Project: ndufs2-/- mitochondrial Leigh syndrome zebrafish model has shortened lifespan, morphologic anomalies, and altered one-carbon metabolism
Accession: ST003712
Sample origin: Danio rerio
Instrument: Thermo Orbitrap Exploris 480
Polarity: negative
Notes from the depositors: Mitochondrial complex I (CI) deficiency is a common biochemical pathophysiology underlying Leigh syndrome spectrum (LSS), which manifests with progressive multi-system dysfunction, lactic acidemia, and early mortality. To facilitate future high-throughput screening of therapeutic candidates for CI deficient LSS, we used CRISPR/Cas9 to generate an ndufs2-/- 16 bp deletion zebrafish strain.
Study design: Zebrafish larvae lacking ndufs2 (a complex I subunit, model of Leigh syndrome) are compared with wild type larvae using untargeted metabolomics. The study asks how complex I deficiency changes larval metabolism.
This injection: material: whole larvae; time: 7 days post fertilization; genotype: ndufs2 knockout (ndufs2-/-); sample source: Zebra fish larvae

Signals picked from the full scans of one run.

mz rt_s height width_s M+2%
274.026 563 9.1e6 9 36
89.025 563 5.8e6 47 -
128.036 563 4.3e6 19 -
386.970 563 3.0e6 7 4
133.016 566 4.9e6 9 -
134.018 567 4.7e6 6 -
572.115 567 2.8e6 11 4
115.004 568 1.4e7 6 2
565.049 571 4.2e7 11 3
115.004 571 5.9e6 6 -
259.023 573 3.4e7 10 2
203.057 573 7.5e6 17 -
96.970 573 7.3e6 10 -
217.004 573 2.5e6 6 -
505.989 574 1.6e8 6 -
135.030 574 1.3e7 10 -
201.026 574 6.6e6 6 -
207.015 574 5.4e6 10 -
198.005 574 2.5e6 6 -
152.987 574 2.5e6 6 -
527.959 575 2.6e7 4 -
135.030 577 1.3e7 9 -
625.936 577 3.5e6 19 -
506.987 578 4.0e6 13 -
198.005 578 3.6e6 9 -
505.989 580 2.3e8 13 2
263.476 580 7.5e7 13 1
516.974 580 5.3e7 13 -
527.959 580 4.3e7 9 6
293.486 580 3.3e7 13 -
426.023 580 2.6e7 14 2
517.475 580 1.6e7 13 -
528.460 580 1.3e7 11 -
781.457 580 1.1e7 10 -
201.026 580 9.9e6 9 15
1034.955 580 6.0e6 13 -
603.957 580 3.7e6 14 -
301.475 580 3.4e6 11 -
535.947 580 2.9e6 10 -
770.472 580 2.9e6 11 -
792.441 580 2.8e6 11 -
587.980 581 7.6e7 17 13
284.979 581 2.9e7 13 -
264.475 581 1.1e7 10 -
217.003 581 4.8e6 14 -
294.485 581 4.7e6 9 -
285.978 581 4.5e6 11 -
545.969 581 3.1e6 17 -
281.464 581 2.9e6 14 -
524.963 581 2.6e6 10 -
252.491 581 2.6e6 11 -
184.011 581 2.6e6 19 17
392.904 581 2.6e6 14 13
263.976 583 6.5e6 16 -
246.062 583 3.9e6 10 -
293.988 583 3.3e6 14 -
134.047 583 2.8e6 16 -
527.971 586 3.3e6 23 -
402.995 586 2.7e6 7 -
294.487 586 2.6e6 10 -
527.959 587 2.5e7 6 -
246.062 590 6.4e6 11 -
250.040 590 3.0e6 10 5
203.056 591 6.7e6 66 -
112.052 591 2.9e6 43 -
205.036 591 2.7e6 11 -
569.552 593 2.8e6 10 -
611.146 594 4.0e7 11 8
305.069 594 8.7e6 11 -
96.970 594 3.2e6 24 -
191.020 596 5.7e6 26 -
236.024 596 4.3e6 10 4
128.036 596 3.6e6 16 -
165.020 603 3.6e6 26 -
168.982 603 3.5e6 10 6
88.988 603 2.9e6 4 -
184.986 604 7.3e6 9 -
88.988 607 1.4e7 9 -
288.950 607 4.4e6 9 -
210.973 607 2.5e6 7 -
184.986 608 9.0e6 6 1
282.954 610 4.1e6 6 -
128.036 610 3.4e6 34 -
96.960 613 7.1e7 6 5
194.928 614 8.4e7 11 9
255.234 614 1.2e7 156 -
216.910 614 5.8e6 10 -
96.960 616 7.1e7 6 5
138.971 617 5.3e6 6 -
96.960 620 7.3e7 12 -
174.938 621 2.5e6 20 -
253.014 624 2.5e7 10 5
89.025 629 4.1e6 14 -
166.975 630 8.0e6 7 -
244.953 630 3.3e6 9 3
264.943 630 2.9e6 9 4
191.020 631 2.0e7 4 -
482.962 633 2.3e7 9 3
564.953 633 7.3e6 13 15
251.962 633 3.7e6 13 -
281.973 633 2.4e6 14 -
192.023 634 5.9e6 4 -
372.971 636 2.5e6 13 8
294.994 637 5.3e6 14 4
111.009 639 7.4e6 14 -
192.023 641 1.4e7 14 2
281.481 641 3.2e6 7 -
173.009 643 1.0e7 4 -
112.052 643 2.8e6 14 -
191.020 644 2.0e8 16 2
481.978 644 8.4e6 13 2
111.009 644 8.3e6 14 -
129.020 644 5.2e6 4 -
173.009 646 2.0e7 4 2
744.085 646 2.9e6 14 5
173.009 649 1.9e7 9 -
129.020 649 5.9e6 7 -
338.989 656 3.0e6 14 3
175.025 659 4.6e6 10 1
194.906 659 3.8e6 6 -
165.020 661 3.6e6 19 -
128.036 661 3.1e6 30 -
128.010 661 2.9e6 16 -
112.052 661 2.4e6 24 -
203.057 663 5.3e6 44 -
191.020 670 6.1e7 11 -
89.025 670 3.7e6 33 -
294.994 670 2.6e6 17 -
521.985 671 1.6e7 14 3
603.975 671 4.9e6 13 12
271.473 671 3.9e6 13 -
543.954 671 3.3e6 13 12
301.484 671 3.2e6 9 -
194.906 679 6.5e6 6 -
128.036 679 2.7e6 9 -
191.020 680 4.5e7 10 -
579.028 680 4.7e6 6 5
191.020 686 3.3e7 7 -
579.028 686 6.2e6 9 3
89.025 687 3.5e6 10 -
203.057 690 4.2e6 39 -
165.020 693 3.5e6 39 -
194.906 702 1.1e7 14 -
128.011 706 2.8e6 30 -
116.929 710 4.0e6 19 -
128.011 710 2.8e6 9 -
165.020 710 2.7e6 16 -
194.906 715 2.2e7 13 -
116.929 716 6.8e6 6 -
194.906 717 2.5e7 17 -
195.906 717 4.0e6 16 3
272.884 719 5.8e6 27 -
116.929 720 7.4e6 10 -
191.020 722 3.9e6 6 -
116.929 725 5.5e6 6 -
89.025 725 3.2e6 10 -
128.011 726 2.6e6 14 -
165.020 729 2.5e6 7 -
203.057 730 4.1e6 19 -
272.884 735 3.4e6 7 -
191.020 739 3.0e7 9 -
128.036 739 2.7e6 9 -
321.067 740 2.0e7 6 -
419.988 740 1.1e7 9 4
342.045 740 5.0e6 7 -
89.025 740 3.9e6 17 -
255.234 742 1.2e7 29 2
641.133 743 3.4e6 9 8
320.063 745 1.9e8 17 2
302.053 745 8.6e7 17 2
240.052 745 2.6e7 17 -
284.042 745 4.5e6 14 -
216.052 745 2.6e6 17 -
145.099 745 2.6e6 4 -
663.115 746 6.1e6 14 6
196.062 746 3.0e6 7 -
342.045 747 6.2e6 17 3
191.020 749 2.9e7 16 -
145.099 749 1.1e7 6 -
128.036 749 3.3e6 19 -
241.055 749 3.0e6 14 -
196.062 750 3.1e6 9 -
322.068 750 2.6e6 11 -
89.025 753 3.0e6 14 -
191.020 756 1.7e7 7 -
165.020 757 3.5e6 37 -
145.099 759 2.5e7 10 -
128.036 763 2.7e6 14 -
194.906 765 4.7e6 6 -
89.025 767 3.0e6 24 -
128.011 769 3.1e6 17 -
194.906 775 5.2e6 10 -
172.958 776 2.7e6 109 -
194.906 779 4.5e6 10 -
173.105 783 6.6e6 7 1
128.011 783 2.9e6 7 -
128.036 793 2.6e6 20 -
89.025 802 2.9e6 9 -
165.020 808 3.0e6 62 -
255.234 821 9.7e6 20 -
179.015 821 2.5e6 17 -
89.025 826 2.6e6 6 -
89.025 829 2.8e6 9 -
179.015 835 2.8e6 17 -
255.234 836 8.9e6 9 -
89.025 839 2.9e6 23 -
255.234 845 9.0e6 10 -
179.015 856 2.9e6 17 -
89.025 858 2.6e6 6 -
255.234 861 1.0e7 19 -
179.015 861 2.9e6 12 -
194.906 866 2.7e6 16 -
